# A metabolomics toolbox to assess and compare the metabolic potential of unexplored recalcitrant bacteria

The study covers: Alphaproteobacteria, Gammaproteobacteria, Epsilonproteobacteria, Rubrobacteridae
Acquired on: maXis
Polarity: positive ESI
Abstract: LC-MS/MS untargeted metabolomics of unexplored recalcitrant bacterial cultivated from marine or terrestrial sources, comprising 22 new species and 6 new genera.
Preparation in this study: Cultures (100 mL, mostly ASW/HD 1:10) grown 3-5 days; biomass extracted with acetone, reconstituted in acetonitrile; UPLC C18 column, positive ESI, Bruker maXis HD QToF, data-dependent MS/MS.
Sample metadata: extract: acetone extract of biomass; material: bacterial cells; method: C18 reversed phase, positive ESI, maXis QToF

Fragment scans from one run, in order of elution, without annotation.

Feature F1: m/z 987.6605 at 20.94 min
# m/z,intensidad
705.404,1
985.679,1
987.660,100

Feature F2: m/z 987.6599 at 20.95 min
# m/z,intensidad
705.401,1
985.678,1
987.660,100

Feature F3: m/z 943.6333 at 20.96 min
# m/z,intensidad
943.633,100

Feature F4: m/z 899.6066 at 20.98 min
# m/z,intensidad
763.597,1
899.607,100

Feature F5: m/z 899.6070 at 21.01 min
# m/z,intensidad
617.352,1
763.593,1
899.607,100

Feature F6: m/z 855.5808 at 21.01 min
# m/z,intensidad
226.952,2
651.397,1
824.556,2
825.058,1
855.579,100

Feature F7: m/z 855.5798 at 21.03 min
# m/z,intensidad
226.952,2
824.554,2
825.056,1
855.580,100

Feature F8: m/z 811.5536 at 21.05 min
# m/z,intensidad
195.004,3
240.099,2
755.626,2
811.553,100

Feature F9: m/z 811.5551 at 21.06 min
# m/z,intensidad
182.057,1
195.003,2
309.277,1
811.553,100

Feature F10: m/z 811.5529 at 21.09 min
# m/z,intensidad
195.003,2
809.546,1
811.553,100

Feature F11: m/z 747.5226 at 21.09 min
# m/z,intensidad
745.508,4
747.522,100

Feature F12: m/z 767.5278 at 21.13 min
# m/z,intensidad
195.003,6
311.295,4
702.470,4
707.627,2
765.508,3
767.528,100

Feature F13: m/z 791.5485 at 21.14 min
# m/z,intensidad
70.066,1
507.278,1
733.645,2
734.648,1
789.533,2
791.549,100

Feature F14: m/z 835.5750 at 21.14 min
# m/z,intensidad
551.306,1
702.471,1
778.533,1
833.556,5
835.575,100

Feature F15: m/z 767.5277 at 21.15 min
# m/z,intensidad
195.003,21
226.951,5
311.295,15
702.467,8
707.627,4
767.527,100

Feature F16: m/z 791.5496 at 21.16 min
# m/z,intensidad
70.065,1
507.276,1
733.643,2
734.647,1
789.532,1
791.548,100

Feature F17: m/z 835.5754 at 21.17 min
# m/z,intensidad
551.303,1
778.533,1
833.561,2
835.575,100

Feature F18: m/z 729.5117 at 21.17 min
# m/z,intensidad
446.231,13
447.232,3
694.449,4
694.948,3
729.510,100

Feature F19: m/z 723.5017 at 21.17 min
# m/z,intensidad
70.065,12
115.087,4
337.312,7
721.633,9
723.502,100

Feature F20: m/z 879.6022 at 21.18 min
# m/z,intensidad
595.331,1
877.586,4
879.602,100

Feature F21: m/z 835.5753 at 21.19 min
# m/z,intensidad
551.305,1
833.559,1
835.576,100

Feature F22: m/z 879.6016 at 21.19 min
# m/z,intensidad
595.332,1
877.585,3
879.602,100

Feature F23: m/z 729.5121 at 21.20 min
# m/z,intensidad
446.231,16
447.236,5
694.448,5
729.510,100

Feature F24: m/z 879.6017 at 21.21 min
# m/z,intensidad
595.330,1
877.586,2
879.603,100

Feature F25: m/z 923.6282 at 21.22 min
# m/z,intensidad
639.357,1
921.615,3
923.629,100

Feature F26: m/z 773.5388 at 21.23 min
# m/z,intensidad
719.629,4
773.539,100

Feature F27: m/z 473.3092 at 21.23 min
# m/z,intensidad
472.302,4
472.805,2
473.309,100
473.347,2

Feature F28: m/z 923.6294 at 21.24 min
# m/z,intensidad
639.356,2
921.611,2
923.628,100

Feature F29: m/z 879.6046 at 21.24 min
# m/z,intensidad
595.331,1
877.585,3
879.602,100

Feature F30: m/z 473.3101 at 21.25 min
# m/z,intensidad
472.300,2
472.803,1
473.309,100
473.346,2

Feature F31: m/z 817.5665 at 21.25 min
# m/z,intensidad
70.065,4
759.661,10
760.664,6
817.565,100

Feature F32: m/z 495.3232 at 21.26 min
# m/z,intensidad
226.952,1
311.296,1
495.322,100

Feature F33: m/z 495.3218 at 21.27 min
# m/z,intensidad
226.952,1
311.294,1
495.321,100

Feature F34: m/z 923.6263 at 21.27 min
# m/z,intensidad
639.355,1
921.611,4
923.628,100

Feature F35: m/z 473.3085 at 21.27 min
# m/z,intensidad
311.296,1
473.308,100

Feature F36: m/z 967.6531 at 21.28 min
# m/z,intensidad
683.381,2
684.385,1
763.594,1
965.638,5
967.653,100

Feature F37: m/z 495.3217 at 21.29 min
# m/z,intensidad
226.952,1
311.295,1
495.321,100

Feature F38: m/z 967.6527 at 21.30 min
# m/z,intensidad
683.383,1
965.637,5
967.653,100

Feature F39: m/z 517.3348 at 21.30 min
# m/z,intensidad
311.294,1
517.335,100

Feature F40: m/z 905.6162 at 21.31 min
# m/z,intensidad
702.473,2
905.617,100
